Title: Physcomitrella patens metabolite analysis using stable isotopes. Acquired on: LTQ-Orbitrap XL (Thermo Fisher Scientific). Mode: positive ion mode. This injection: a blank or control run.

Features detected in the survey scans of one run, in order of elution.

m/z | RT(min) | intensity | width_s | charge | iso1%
217.162 | 27.99 | 4.2e3 | 13 | - | -
226.060 | 27.99 | 4.0e3 | 94 | - | -
295.227 | 27.99 | 3.7e3 | 68 | - | -
198.369 | 27.99 | 3.6e3 | 30 | - | -
158.154 | 27.99 | 3.5e3 | 66 | - | -
363.293 | 27.99 | 3.3e3 | 114 | - | -
266.196 | 28.03 | 6.7e3 | 33 | - | -
269.211 | 28.03 | 4.6e3 | 247 | - | -
305.215 | 28.03 | 3.5e3 | 81 | - | -
389.273 | 28.03 | 3.0e3 | 40 | - | -
315.180 | 28.08 | 4.0e3 | 53 | - | -
137.096 | 28.08 | 3.4e3 | 239 | - | -
190.996 | 28.08 | 3.2e3 | 38 | - | -
502.301 | 28.08 | 2.8e3 | 33 | - | -
259.154 | 28.12 | 4.7e3 | 51 | - | -
334.186 | 28.16 | 7.5e3 | 439 | - | -
279.093 | 28.16 | 3.6e3 | 63 | - | -
286.165 | 28.20 | 4.0e3 | 112 | - | -
187.960 | 28.20 | 4.0e3 | 48 | - | -
311.222 | 28.20 | 3.1e3 | 61 | - | -
320.170 | 28.20 | 2.9e3 | 23 | - | -
112.018 | 28.24 | 1.1e4 | 124 | - | -
110.522 | 28.24 | 6.1e3 | 61 | - | -
103.095 | 28.24 | 5.3e3 | 18 | - | -
118.069 | 28.24 | 3.9e3 | 71 | - | -
259.190 | 28.24 | 3.6e3 | 15 | - | -
186.930 | 28.24 | 3.3e3 | 53 | - | -
209.117 | 28.24 | 3.3e3 | 56 | - | -
244.154 | 28.29 | 4.6e3 | 220 | - | -
167.107 | 28.29 | 4.2e3 | 139 | - | -
204.027 | 28.29 | 3.9e3 | 40 | - | -
568.333 | 28.29 | 3.7e3 | 18 | - | -
341.196 | 28.29 | 3.4e3 | 53 | - | -
205.086 | 28.29 | 2.8e3 | 30 | - | -
198.376 | 28.33 | 6.8e3 | 15 | - | -
375.322 | 28.33 | 6.8e3 | 20 | - | -
278.196 | 28.33 | 6.7e3 | 91 | - | -
172.977 | 28.33 | 6.4e3 | 136 | - | -
310.259 | 28.33 | 4.8e3 | 18 | - | -
178.009 | 28.33 | 4.0e3 | 165 | - | -
